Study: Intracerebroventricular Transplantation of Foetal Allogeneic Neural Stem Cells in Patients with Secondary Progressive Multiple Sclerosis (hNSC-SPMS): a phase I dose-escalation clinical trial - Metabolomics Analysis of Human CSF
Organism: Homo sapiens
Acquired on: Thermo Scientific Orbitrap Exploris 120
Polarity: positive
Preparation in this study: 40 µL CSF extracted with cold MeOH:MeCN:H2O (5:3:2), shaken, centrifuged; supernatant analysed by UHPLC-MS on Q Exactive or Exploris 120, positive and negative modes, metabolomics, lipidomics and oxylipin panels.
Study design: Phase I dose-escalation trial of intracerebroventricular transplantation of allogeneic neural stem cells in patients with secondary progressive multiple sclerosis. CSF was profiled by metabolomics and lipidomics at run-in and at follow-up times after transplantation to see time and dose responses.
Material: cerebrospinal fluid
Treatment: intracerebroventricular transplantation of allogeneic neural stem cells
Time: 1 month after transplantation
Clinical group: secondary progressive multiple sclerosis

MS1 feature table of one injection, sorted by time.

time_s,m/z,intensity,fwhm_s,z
228,575.1058,1.9e5,1,-
228,448.1169,1.1e5,2,-
228,166.0975,1.1e5,1,-
228,94.5457,6.0e5,2,-
228,409.0646,5.7e5,2,-
228,95.0440,5.1e5,2,-
228,123.0405,4.0e5,2,-
228,114.5585,4.0e5,2,-
228,94.5469,3.6e5,1,-
228,307.8997,3.3e5,1,-
228,355.8763,3.1e5,2,-
228,83.5359,2.8e5,2,-
228,391.0914,2.6e5,1,-
228,131.0333,2.4e5,4,-
228,187.9813,2.0e5,1,-
228,814.1260,1.8e5,1,-
228,296.9655,1.7e5,1,-
228,221.9939,9.2e4,6,-
228,226.0121,5.2e5,2,-
228,102.5358,5.2e5,3,-
228,327.9186,4.8e5,1,-
228,142.9912,4.5e5,2,-
228,117.9596,3.8e5,10,-
228,133.5300,3.8e5,2,-
228,332.9112,3.5e5,2,-
228,155.9874,3.4e5,5,-
228,92.5036,3.1e5,2,-
228,291.8848,3.1e5,2,-
228,113.5177,3.0e5,1,-
228,145.9544,3.0e5,3,-
228,69.9937,2.9e5,1,-
228,120.5257,2.9e5,2,-
228,83.0375,2.7e5,3,-
228,407.7559,2.6e5,2,-
228,108.5177,2.2e5,4,-
228,304.9165,2.1e5,1,-
228,228.0076,2.0e5,3,-
228,813.1258,2.0e5,2,-
228,113.5280,1.8e5,3,-
228,466.1275,1.6e5,3,-
